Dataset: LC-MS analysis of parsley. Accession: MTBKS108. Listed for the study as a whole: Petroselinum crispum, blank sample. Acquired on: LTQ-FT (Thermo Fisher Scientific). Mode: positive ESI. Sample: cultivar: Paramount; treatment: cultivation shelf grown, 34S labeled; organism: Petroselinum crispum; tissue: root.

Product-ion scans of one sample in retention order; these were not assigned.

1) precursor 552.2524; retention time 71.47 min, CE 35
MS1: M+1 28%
mz_array = [405.2555,423.0989,477.3478,181.0510,534.2280,459.1475]
intensity_array = [999,101,86,22,21,11]

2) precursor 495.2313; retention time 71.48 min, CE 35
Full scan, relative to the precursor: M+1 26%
mz_array = [366.1224,217.0449,253.1376,277.1957,243.2070,477.2791,478.4038,171.0850,372.3698,348.2902,431.9199,190.1264,354.3526,476.4778]
intensity_array = [999,246,125,99,99,86,45,26,22,21,17,15,14,13]

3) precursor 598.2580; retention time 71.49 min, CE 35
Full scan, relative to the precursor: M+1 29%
mz_array = [566.3337,523.3543,491.3289,348.2780,259.1447,548.3609,460.4227,580.3694,247.0758,277.1510]
intensity_array = [999,48,41,15,13,13,13,13,11,10]

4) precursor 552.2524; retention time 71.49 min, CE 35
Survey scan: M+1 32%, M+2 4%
mz_array = [405.2740,477.3746,423.1972,534.3037,181.0067,310.0680]
intensity_array = [999,85,66,18,14,14]

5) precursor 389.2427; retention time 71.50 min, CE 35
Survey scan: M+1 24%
mz_array = [158.9861,372.2671,260.1707,184.0982,130.0045,142.0148,114.0492,232.2010]
intensity_array = [999,320,311,304,264,152,37,12]

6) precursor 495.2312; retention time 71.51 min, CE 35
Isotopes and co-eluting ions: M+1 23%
mz_array = [366.2881,217.0556,243.1535,253.1365,477.2574,277.2706,478.3071,348.3212,372.4237,354.2928,171.0127,432.0676,190.0922,320.1344]
intensity_array = [999,286,138,137,111,75,64,30,28,22,21,21,18,13]

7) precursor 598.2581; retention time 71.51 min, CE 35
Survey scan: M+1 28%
mz_array = [566.3129,491.3393,523.3762,548.2440,348.2278,259.0542,580.5146,522.1826,460.2574,322.2312]
intensity_array = [999,45,45,14,14,14,12,11,11,10]

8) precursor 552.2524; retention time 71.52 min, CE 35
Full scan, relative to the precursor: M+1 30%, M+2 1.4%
mz_array = [405.3075,477.3820,423.1576,534.4042,181.0617,320.2096,310.2295]
intensity_array = [999,83,82,19,15,13,13]

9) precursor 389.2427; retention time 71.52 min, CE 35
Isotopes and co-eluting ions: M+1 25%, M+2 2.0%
mz_array = [159.0096,372.2978,260.2905,184.1196,130.0696,142.0267,113.9376,343.3737,354.3470,147.0746,345.3447]
intensity_array = [999,355,333,283,268,144,37,17,14,13,10]

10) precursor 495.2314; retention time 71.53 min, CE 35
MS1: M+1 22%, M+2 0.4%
mz_array = [366.1252,217.1069,253.0641,243.1620,277.2027,477.3702,478.2589,476.7380,171.1192,348.3574,354.3390,432.0818,190.1170,372.3751]
intensity_array = [999,279,122,103,98,70,55,33,25,23,22,21,21,19]

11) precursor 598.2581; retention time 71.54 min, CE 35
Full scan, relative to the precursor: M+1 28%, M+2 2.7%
mz_array = [566.3495,491.2579,523.3150,348.2118,522.5748,580.4193,406.4294]
intensity_array = [999,49,31,15,15,13,13]

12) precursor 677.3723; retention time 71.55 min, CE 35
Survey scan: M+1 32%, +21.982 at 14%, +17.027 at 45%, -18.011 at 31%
mz_array = [658.8544,667.9053,659.5731,647.3198,630.7708,632.5355,434.3787,582.4011,465.7275,461.4329,511.6535,334.0881,586.1870,554.5974]
intensity_array = [999,575,542,499,347,341,329,316,263,258,232,216,192,190]

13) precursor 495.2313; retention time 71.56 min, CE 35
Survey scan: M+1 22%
mz_array = [366.1488,217.0868,243.2162,253.1025,477.2425,277.0983,478.3754,190.0265,171.0484,372.3326,348.3815,354.1311,432.0418]
intensity_array = [999,247,132,107,104,90,46,28,25,22,21,20,20]

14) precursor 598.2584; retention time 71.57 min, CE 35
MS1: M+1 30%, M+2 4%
mz_array = [566.3312,491.2788,406.3979,523.4415,522.6573,247.1216,348.3531]
intensity_array = [999,53,28,23,15,11,10]

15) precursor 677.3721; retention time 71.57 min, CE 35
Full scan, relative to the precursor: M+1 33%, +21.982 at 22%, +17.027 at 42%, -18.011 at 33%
mz_array = [659.4547,338.8558,603.4498,658.5138,505.1857,605.5090,443.4327,640.6109,554.5717,220.1179,331.3479,645.6201,602.5006,489.2123]
intensity_array = [999,642,536,482,444,441,389,344,343,302,297,289,276,273]

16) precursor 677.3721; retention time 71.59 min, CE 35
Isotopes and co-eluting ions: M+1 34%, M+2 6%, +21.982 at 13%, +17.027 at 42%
mz_array = [658.6293,659.5777,434.3057,617.5251,515.0349,612.8147,639.5594,477.5192,478.7827,603.4852,574.5715,599.2805,518.2176,334.3880]
intensity_array = [999,972,530,328,286,253,234,232,231,227,221,213,211,205]

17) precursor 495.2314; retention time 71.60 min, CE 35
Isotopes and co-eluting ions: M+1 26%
mz_array = [366.2017,217.0295,253.0229,243.2030,477.3128,277.0842,171.0274,478.4191,190.0399,476.5652,432.1578,372.3984,353.8018,348.1918]
intensity_array = [999,255,128,122,86,79,34,32,32,25,24,21,21,17]

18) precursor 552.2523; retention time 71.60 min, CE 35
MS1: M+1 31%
mz_array = [405.2693,423.1954,477.3514,181.0715,534.2868,310.1436,320.2224]
intensity_array = [999,87,73,18,17,13,12]

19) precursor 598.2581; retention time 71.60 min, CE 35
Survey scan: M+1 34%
mz_array = [566.3277,491.2849,406.3186,405.2692,523.2734,522.3627,580.4835]
intensity_array = [999,63,46,21,20,12,12]

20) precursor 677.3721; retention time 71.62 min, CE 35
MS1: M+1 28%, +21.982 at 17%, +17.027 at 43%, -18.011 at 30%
mz_array = [659.5256,434.2812,658.7311,560.7516,649.5696,514.9442,595.8276,633.2862,548.3306,494.4721,531.2700,404.2668,432.9099,263.1289]
intensity_array = [999,659,618,466,357,353,350,331,313,308,287,278,262,252]

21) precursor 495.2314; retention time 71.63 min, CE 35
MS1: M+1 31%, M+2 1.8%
mz_array = [366.1155,217.1661,477.3185,253.0948,243.1254,277.3037,478.3702,348.2310,190.0530,476.4862,353.3893,171.1212,372.2657,431.9031]
intensity_array = [999,280,116,103,99,73,64,47,31,29,26,23,19,18]

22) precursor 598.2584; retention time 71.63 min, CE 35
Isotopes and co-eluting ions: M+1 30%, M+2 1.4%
mz_array = [566.3054,406.2936,491.2183,405.3347,523.4264,580.4078,548.2613,522.3437]
intensity_array = [999,97,76,36,19,12,11,11]

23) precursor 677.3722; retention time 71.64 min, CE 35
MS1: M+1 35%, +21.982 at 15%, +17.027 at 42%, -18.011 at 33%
mz_array = [659.4398,334.3829,434.3802,612.3439,505.4954,538.1321,332.2882,653.5611,523.2935,623.0513,475.1167,547.6496,344.4268,539.2226]
intensity_array = [999,721,705,319,292,279,262,256,244,221,218,215,201,175]

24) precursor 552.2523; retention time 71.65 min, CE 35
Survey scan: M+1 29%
mz_array = [405.2643,477.2204,423.2579,181.0442,534.3401,320.2535]
intensity_array = [999,72,66,16,15,12]

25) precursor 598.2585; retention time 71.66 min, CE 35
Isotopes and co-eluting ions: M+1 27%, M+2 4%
mz_array = [566.3438,406.3068,405.2908,491.3317,523.4118,407.3178,580.3912,522.2697]
intensity_array = [999,136,55,53,26,26,16,14]

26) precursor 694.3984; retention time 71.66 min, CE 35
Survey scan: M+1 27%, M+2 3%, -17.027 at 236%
mz_array = [676.4619,677.4909,633.5752,675.6138,658.4198,497.3859,518.5694,671.6365,547.2608,621.6406,511.5995,659.3776,504.2234,610.4647]
intensity_array = [999,407,308,283,273,270,269,240,235,229,228,207,180,175]

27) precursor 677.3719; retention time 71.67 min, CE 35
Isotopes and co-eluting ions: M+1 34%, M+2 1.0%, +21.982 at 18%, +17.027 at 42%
mz_array = [658.7845,343.4036,434.3999,659.4875,435.3470,418.3958,585.3160,577.5649,213.2706,660.1631,353.4379,601.7910,515.4413,547.7505]
intensity_array = [999,898,702,570,563,313,299,277,251,234,214,211,200,186]

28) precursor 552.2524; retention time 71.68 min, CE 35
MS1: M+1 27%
mz_array = [405.2847,423.1215,477.3635,534.4030,181.0703,320.1098]
intensity_array = [999,86,81,17,15,12]

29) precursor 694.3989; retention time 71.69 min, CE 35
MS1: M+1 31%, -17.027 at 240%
mz_array = [676.6182,675.7867,663.9261,541.5543,547.0576,529.4344,564.4525,650.5660,577.6821,557.3342,456.3923,600.7231,578.4074,677.6497]
intensity_array = [999,828,532,338,330,300,266,248,241,204,181,177,176,175]

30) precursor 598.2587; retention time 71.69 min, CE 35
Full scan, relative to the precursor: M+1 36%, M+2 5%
mz_array = [566.3294,406.3228,405.3367,491.3640,407.3254,580.3250,523.2994,522.2410,579.3634,461.3604,460.3793]
intensity_array = [999,293,102,73,34,20,18,18,17,11,11]

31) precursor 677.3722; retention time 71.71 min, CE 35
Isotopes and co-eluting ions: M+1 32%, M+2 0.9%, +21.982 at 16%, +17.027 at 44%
mz_array = [434.4647,515.1503,342.9923,653.8655,658.6635,659.3561,589.6014,568.5200,640.9517,604.8638,594.4393,660.3823,243.2688,534.3808]
intensity_array = [999,514,394,369,319,251,240,217,217,209,203,195,168,166]

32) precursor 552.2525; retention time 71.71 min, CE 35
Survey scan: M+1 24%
mz_array = [405.2919,423.0919,477.3082,181.0741,534.3687,310.1411]
intensity_array = [999,78,77,20,17,15]

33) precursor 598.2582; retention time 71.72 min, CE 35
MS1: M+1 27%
mz_array = [566.2932,406.3362,405.2832,491.3046,407.3252,579.4648,580.3607,523.3051,522.2538,424.2793,461.4537,548.4673]
intensity_array = [999,380,154,76,51,27,25,24,23,14,13,13]

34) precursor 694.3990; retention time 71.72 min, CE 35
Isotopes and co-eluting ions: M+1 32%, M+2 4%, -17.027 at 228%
mz_array = [676.8086,675.6558,612.0952,620.7058,596.8644,528.2051,550.5148,581.5047,634.5874,497.4807,394.1986,639.8041,211.2501,616.2679]
intensity_array = [999,763,431,388,227,215,210,207,203,198,174,160,158,151]

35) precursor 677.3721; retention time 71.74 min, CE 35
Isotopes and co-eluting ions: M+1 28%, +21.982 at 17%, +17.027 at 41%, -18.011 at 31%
mz_array = [659.6175,356.2437,434.3862,515.4653,647.4625,425.4802,537.3205,630.9791,655.1142,658.7310,531.4745,634.4614,401.4614,497.2656]
intensity_array = [999,754,734,719,541,508,488,486,401,381,376,365,355,350]

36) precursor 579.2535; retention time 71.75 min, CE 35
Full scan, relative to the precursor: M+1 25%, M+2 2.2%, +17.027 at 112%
mz_array = [433.2937,562.3497,561.4891,385.1707,450.2685,300.1891,368.1660,411.2407,427.2672,534.4388,404.2535,410.2601,519.4009,281.1404]
intensity_array = [999,864,444,390,320,234,204,199,192,191,188,178,174,165]

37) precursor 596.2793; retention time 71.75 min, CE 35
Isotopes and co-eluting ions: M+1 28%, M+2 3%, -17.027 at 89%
mz_array = [405.2389,564.3455,521.2679,460.3343,423.3362,181.0542]
intensity_array = [999,39,33,25,23,19]

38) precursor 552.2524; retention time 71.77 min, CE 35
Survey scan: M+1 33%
mz_array = [405.2806,477.2812,423.3156,422.6878,534.3515,181.0119,310.1745]
intensity_array = [999,84,61,20,18,13,12]

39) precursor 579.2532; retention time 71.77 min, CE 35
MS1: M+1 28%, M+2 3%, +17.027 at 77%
mz_array = [433.2250,562.3588,385.2103,561.5450,450.2573,300.1159,427.2985,404.2451,411.2393,534.4238,368.1708,410.2294,281.1001,519.4014]
intensity_array = [999,838,419,336,303,283,243,220,217,187,182,177,164,163]

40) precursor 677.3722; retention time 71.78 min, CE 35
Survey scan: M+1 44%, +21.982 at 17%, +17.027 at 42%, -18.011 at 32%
mz_array = [334.3695,659.6215,434.3812,658.7892,515.3491,612.8772,537.6454,558.2381,663.0133,633.4738,556.6352,615.6237,422.2750,644.8452]
intensity_array = [999,858,737,724,502,438,286,278,258,251,240,183,170,164]

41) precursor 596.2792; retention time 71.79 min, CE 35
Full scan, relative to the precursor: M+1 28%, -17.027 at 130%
mz_array = [405.2612,423.3059,564.3478,521.3675,460.4203,181.0238,320.2100]
intensity_array = [999,29,29,24,23,17,15]

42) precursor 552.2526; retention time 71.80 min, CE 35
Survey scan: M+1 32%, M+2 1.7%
mz_array = [405.2862,423.0919,477.2510,181.0569,534.2370,320.2117]
intensity_array = [999,94,76,16,13,10]

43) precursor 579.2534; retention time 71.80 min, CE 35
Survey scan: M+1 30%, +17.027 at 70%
mz_array = [433.2255,562.3629,385.1824,561.6539,300.1108,450.3285,281.0473,404.3301,427.2430,534.4081,368.2966,410.2375,411.2886,519.2830]
intensity_array = [999,852,420,420,303,264,215,210,206,185,179,177,169,164]

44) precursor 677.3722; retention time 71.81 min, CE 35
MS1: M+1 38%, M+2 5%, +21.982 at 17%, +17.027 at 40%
mz_array = [658.6415,434.3610,659.6302,515.1857,630.6906,334.2621,668.0330,437.3954,416.3475,343.3149,638.9590,503.0063,603.5408,612.6100]
intensity_array = [999,999,784,650,586,485,457,439,430,428,353,340,330,288]

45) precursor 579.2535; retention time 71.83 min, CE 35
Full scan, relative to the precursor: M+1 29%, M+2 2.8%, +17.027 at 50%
mz_array = [433.2440,562.4361,561.4941,385.1537,300.1642,450.3502,427.2010,410.3572,534.3206,411.2633,368.1739,281.1318,519.2428,404.3440]
intensity_array = [999,849,440,398,331,258,235,228,222,218,189,164,162,138]

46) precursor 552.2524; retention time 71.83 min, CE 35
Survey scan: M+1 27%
mz_array = [405.2873,477.3005,423.2084,534.3609,181.0837,310.1287,320.0624]
intensity_array = [999,69,67,19,19,11,11]

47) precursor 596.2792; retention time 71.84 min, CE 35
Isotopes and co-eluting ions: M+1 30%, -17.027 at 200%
mz_array = [405.2911,460.4271,423.2155,521.2659,564.4422,181.0811,578.3011,354.2449,403.4030]
intensity_array = [999,43,35,28,28,17,12,11,11]

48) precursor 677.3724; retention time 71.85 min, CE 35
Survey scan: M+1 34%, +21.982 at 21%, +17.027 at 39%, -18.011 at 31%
mz_array = [659.5378,334.2833,434.3860,515.5964,514.7887,356.3953,603.7096,343.2965,615.6678,631.1981,381.3397,547.3391,551.5688,650.3577]
intensity_array = [999,705,690,386,357,324,254,242,232,230,227,206,199,196]

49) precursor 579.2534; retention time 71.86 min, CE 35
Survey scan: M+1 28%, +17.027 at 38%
mz_array = [433.2748,562.3276,385.1885,561.3320,300.1481,450.3047,411.2067,410.2408,427.2839,534.4406,404.3777,519.2909,368.1976,281.1819]
intensity_array = [999,965,427,342,329,320,285,209,208,197,180,180,166,162]

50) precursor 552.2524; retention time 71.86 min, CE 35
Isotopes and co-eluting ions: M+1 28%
mz_array = [405.2895,477.3647,423.1824,534.2545,310.0933,181.0830,422.4268,320.1580,274.0588]
intensity_array = [999,76,74,19,15,14,11,11,11]

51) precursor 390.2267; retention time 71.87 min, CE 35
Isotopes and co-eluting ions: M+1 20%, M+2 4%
mz_array = [159.9885,372.2937,141.9855,196.1035,260.1527,184.0906,373.3765,158.9917,323.2463,113.9417,361.2712,130.0307,225.0771,344.3419]
intensity_array = [999,277,103,101,93,90,78,77,63,57,57,45,44,31]

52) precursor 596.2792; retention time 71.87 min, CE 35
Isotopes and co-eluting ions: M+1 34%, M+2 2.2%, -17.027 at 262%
mz_array = [405.2665,460.3329,564.2955,423.1156,521.3766,181.1074,320.2319,577.4792,578.3826,243.2127]
intensity_array = [999,67,39,30,27,21,16,11,11,10]

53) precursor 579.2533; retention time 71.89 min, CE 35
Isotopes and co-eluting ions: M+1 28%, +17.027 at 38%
mz_array = [562.3286,433.3069,385.1957,300.0728,450.3242,561.2939,427.2886,411.2590,410.2166,368.2955,281.1276,404.3296,534.3820,544.2523]
intensity_array = [999,898,380,320,319,312,239,230,201,195,179,178,176,145]

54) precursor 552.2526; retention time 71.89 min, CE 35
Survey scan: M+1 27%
mz_array = [405.2839,477.2672,423.2389,534.3195,181.0594,320.0403,310.1470]
intensity_array = [999,83,79,18,15,13,12]

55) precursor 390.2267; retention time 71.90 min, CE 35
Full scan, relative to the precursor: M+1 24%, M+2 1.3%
mz_array = [160.0051,372.3057,142.0746,373.3634,184.0712,196.0589,260.1770,113.9379,371.4444,361.3833,225.1078,323.2880,130.0684,344.3094]
intensity_array = [999,195,115,89,87,82,49,47,37,34,31,31,30,21]

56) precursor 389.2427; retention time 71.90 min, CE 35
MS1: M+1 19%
mz_array = [372.3057,196.1338,260.2173,361.4000,371.2967,323.3187,225.1589,159.0383,213.1776,130.1101,195.1005,354.3628,344.3582,326.3249]
intensity_array = [999,403,291,219,218,188,179,166,96,95,87,85,78,57]

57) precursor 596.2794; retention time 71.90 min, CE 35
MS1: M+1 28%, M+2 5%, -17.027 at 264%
mz_array = [405.2627,460.4327,564.4136,423.1377,521.3436,181.0529,578.2974,577.5058,403.4086]
intensity_array = [999,82,59,29,28,24,15,11,11]

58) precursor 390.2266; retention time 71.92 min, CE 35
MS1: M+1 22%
mz_array = [160.0007,372.2914,142.0153,196.1023,184.0225,373.2893,260.1882,114.0025,159.1404,225.1162,323.2578,361.3233,130.0201,362.4271]
intensity_array = [999,171,105,87,84,71,53,48,41,29,29,26,24,22]

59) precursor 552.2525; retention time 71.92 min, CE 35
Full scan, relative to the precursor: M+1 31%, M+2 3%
mz_array = [405.2722,477.2135,423.2728,534.3857,181.0587,310.2139]
intensity_array = [999,88,72,20,15,12]

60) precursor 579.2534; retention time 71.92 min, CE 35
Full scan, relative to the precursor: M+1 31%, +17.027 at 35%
mz_array = [562.3441,433.3643,385.2177,561.5391,450.2935,300.1508,427.2156,534.3557,410.3201,411.3134,368.1344,404.3331,519.3919,281.1547]
intensity_array = [999,999,464,343,332,329,267,265,232,228,224,194,194,184]

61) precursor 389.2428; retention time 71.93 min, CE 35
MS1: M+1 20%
mz_array = [372.3023,196.0590,260.2058,371.2829,361.2520,225.1544,323.2209,158.9904,354.2941,130.0065,213.1626,344.3110,215.1794,177.0744]
intensity_array = [999,338,286,213,201,195,192,156,106,91,80,77,73,55]

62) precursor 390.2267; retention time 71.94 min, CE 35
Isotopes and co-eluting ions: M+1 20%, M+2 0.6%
mz_array = [159.9780,141.9696,372.2795,184.0468,373.3264,114.0080,196.1599,260.1692,323.2799,225.0881,371.4588,195.1860,361.4435,197.0280]
intensity_array = [999,109,104,72,54,52,33,19,18,17,15,12,12,11]

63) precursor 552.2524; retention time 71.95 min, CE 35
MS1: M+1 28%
mz_array = [405.2887,477.2781,423.2806,534.3602,181.0307,310.2488,320.1293]
intensity_array = [999,84,68,18,18,13,13]

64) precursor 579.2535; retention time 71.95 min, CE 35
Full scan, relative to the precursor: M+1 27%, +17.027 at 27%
mz_array = [433.2243,562.3779,385.1631,561.5073,300.1411,450.3508,411.2454,427.2262,410.2221,404.3597,534.4299,368.1716,519.3473,281.1246]
intensity_array = [999,937,413,384,316,260,238,217,216,186,181,175,172,171]

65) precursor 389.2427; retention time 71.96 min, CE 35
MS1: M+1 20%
mz_array = [372.3936,196.1542,260.3261,371.4338,323.2294,361.3386,225.1105,159.0053,195.1616,354.2948,129.9242,344.2767,213.1279,215.1770]
intensity_array = [999,450,277,275,235,196,193,133,126,116,103,92,72,67]

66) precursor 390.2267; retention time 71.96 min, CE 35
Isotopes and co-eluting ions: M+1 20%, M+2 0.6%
mz_array = [160.0027,161.0630,141.9604,373.2583,184.0255,372.2108,113.9586,196.1007,261.2668,142.9375,185.0998,197.0789,345.3422,374.3557]
intensity_array = [999,135,103,88,73,69,45,20,16,16,13,13,12,12]

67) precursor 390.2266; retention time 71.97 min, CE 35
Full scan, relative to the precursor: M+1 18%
mz_array = [159.9787,142.0088,372.2843,183.9787,114.0010,373.3383,196.0958,260.3130,158.9470,362.3353,129.9796,323.3301,261.2642,225.1867]
intensity_array = [999,104,90,79,50,42,38,31,14,13,13,12,11,11]

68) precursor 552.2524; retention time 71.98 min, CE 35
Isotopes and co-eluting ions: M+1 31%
mz_array = [405.2921,477.3005,423.2080,181.0549,310.2087,534.3863,320.2691]
intensity_array = [999,91,65,17,15,14,13]

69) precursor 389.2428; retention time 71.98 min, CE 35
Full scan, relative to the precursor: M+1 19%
mz_array = [372.3114,196.0606,260.2890,361.3564,323.2235,225.1046,159.0828,129.9245,344.3326,354.2575,195.0821,213.1423,177.1067,217.0944]
intensity_array = [999,450,349,270,239,180,161,136,115,103,86,85,66,65]

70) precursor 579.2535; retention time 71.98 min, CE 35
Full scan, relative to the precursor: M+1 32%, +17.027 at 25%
mz_array = [433.2224,562.4490,561.5209,385.1823,300.0464,450.2800,411.2881,534.3218,427.2086,368.2443,519.3438,404.3209,410.1942,281.0958]
intensity_array = [999,894,425,411,361,340,225,224,214,184,155,155,148,136]

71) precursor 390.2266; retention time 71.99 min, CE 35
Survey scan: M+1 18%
mz_array = [159.9972,142.0542,161.0611,373.2793,184.0949,372.2345,114.0337,362.2964,196.0828,261.3145,260.0590,324.2796,197.0936,374.3730]
intensity_array = [999,107,93,80,71,55,49,16,16,12,11,11,10,10]

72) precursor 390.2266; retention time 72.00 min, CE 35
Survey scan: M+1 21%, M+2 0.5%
mz_array = [159.9391,141.9933,372.1323,184.0058,114.0262,373.2789,196.1922,260.2281,130.0109,225.1461]
intensity_array = [999,110,109,78,61,42,28,22,17,14]

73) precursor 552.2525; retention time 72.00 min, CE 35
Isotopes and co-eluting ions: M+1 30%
mz_array = [405.3076,477.3754,423.1129,181.0783,320.2144,534.2941,310.1774]
intensity_array = [999,82,80,20,14,14,10]

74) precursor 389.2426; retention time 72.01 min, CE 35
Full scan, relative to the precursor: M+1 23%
mz_array = [372.3174,196.0436,260.2394,361.3876,323.3083,225.0970,159.0486,354.3734,130.0159,213.0955,344.4053,195.0093,215.1830,243.2253]
intensity_array = [999,464,298,258,201,179,123,111,109,101,98,83,61,57]

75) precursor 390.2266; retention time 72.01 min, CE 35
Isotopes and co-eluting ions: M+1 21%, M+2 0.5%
mz_array = [159.9528,161.0511,141.9986,373.2810,183.9921,113.9477,372.2315,143.0782,184.9866,374.3151,196.1875,261.3132,362.3353]
intensity_array = [999,200,95,81,68,58,37,23,20,18,13,13,12]

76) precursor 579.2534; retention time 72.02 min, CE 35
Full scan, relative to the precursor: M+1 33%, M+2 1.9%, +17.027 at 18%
mz_array = [433.3498,562.3481,561.4791,385.2444,300.1788,450.3270,534.4767,368.2631,411.3114,427.2626,410.2221,281.1818,404.4105,429.4418]
intensity_array = [999,798,504,353,297,273,197,192,189,181,161,156,152,137]

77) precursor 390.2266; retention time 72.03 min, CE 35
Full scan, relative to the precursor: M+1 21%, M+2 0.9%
mz_array = [159.9619,142.0204,372.2405,184.0037,114.0436,373.3648,196.0768,260.2377,130.0744]
intensity_array = [999,104,67,62,44,34,28,17,10]

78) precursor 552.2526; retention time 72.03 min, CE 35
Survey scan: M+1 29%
mz_array = [405.2665,423.1807,477.2539,181.0322,534.3439,320.1894,310.2471]
intensity_array = [999,80,73,20,18,12,11]

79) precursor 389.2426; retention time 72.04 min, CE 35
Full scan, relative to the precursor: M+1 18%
mz_array = [372.3121,196.0478,260.2283,371.2966,361.3170,323.2293,225.0824,159.0701,354.2843,130.1047,195.0530,344.4056,213.1357,326.3330]
intensity_array = [999,458,291,233,225,197,161,120,104,83,76,73,73,65]

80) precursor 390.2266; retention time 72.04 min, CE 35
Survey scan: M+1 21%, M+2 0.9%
mz_array = [159.9560,142.0310,161.0432,373.2864,184.0158,114.0286,372.2565,362.2968,261.2733]
intensity_array = [999,106,95,67,57,53,48,13,12]

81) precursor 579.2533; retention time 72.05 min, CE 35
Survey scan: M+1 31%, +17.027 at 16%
mz_array = [562.3549,433.3484,561.4021,385.2307,450.3385,300.1286,429.3859,411.3257,436.4260,410.2944,519.5548,427.2812,368.2496,404.3367]
intensity_array = [999,847,458,421,334,313,306,208,197,173,171,170,161,150]

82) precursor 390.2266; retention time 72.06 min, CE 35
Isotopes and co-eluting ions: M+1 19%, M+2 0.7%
mz_array = [159.9849,142.0340,184.0402,372.2831,114.0117,373.3533,195.9142,260.3141,261.1852,323.3775,362.3915,129.9252]
intensity_array = [999,114,72,64,52,30,22,14,11,11,10,10]

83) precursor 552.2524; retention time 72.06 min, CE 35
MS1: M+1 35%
mz_array = [405.2857,423.1205,477.3555,181.0666,534.4468,310.0980]
intensity_array = [999,80,79,18,18,10]

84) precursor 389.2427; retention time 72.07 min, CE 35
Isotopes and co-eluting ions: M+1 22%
mz_array = [372.3890,196.0858,260.1640,371.3176,361.3655,323.2846,159.0689,225.1845,195.2325,344.3457,354.4036,213.1574,130.0617,326.1526]
intensity_array = [999,390,342,240,237,177,172,161,122,99,95,82,78,77]

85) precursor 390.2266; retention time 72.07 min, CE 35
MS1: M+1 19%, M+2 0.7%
mz_array = [159.9756,161.0934,142.0380,373.1838,113.9452,184.0737,372.2835,185.1437,374.3177,143.0681,261.2475,196.1245,362.3931]
intensity_array = [999,228,97,80,56,56,41,28,24,24,15,12,11]

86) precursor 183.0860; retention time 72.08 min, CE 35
mz_array = [164.9978,146.9648,129.0086,141.8569,68.9689,99.0225,111.0398,86.9628,123.0420]
intensity_array = [999,616,116,72,38,35,33,11,11]

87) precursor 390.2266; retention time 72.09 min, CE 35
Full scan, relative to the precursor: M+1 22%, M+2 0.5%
mz_array = [159.9553,142.0036,372.2972,183.9828,114.0230,373.2799,196.1352,260.2448,323.2521,130.0314,225.2424,261.2697]
intensity_array = [999,94,94,88,47,45,27,20,16,12,12,10]

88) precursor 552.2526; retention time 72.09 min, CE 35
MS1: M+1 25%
mz_array = [405.2997,477.2841,423.3090,422.6994,534.2360,181.0540,459.2900]
intensity_array = [999,80,57,20,20,19,11]

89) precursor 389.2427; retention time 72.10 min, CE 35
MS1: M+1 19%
mz_array = [372.3104,196.1243,260.2052,371.3929,361.3819,323.3021,225.1375,129.9083,354.2503,159.0600,195.0007,344.3252,213.1250,243.1256]
intensity_array = [999,429,319,308,242,217,175,116,111,103,103,100,83,70]

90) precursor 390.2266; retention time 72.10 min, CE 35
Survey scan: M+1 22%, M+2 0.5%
mz_array = [159.9803,141.9607,161.1057,184.0064,373.2471,372.1727,113.9887,362.3663,196.1106]
intensity_array = [999,98,92,61,51,50,47,11,10]

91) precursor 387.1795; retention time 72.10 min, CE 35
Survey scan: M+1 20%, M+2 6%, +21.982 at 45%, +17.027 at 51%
mz_array = [281.0556,263.0895,265.1827,369.2284,118.9287,127.0358,368.2633,258.2098,233.1206,144.9262,245.0456,137.0320,370.3229,249.1208]
intensity_array = [999,715,445,423,391,389,182,174,169,150,137,118,114,94]
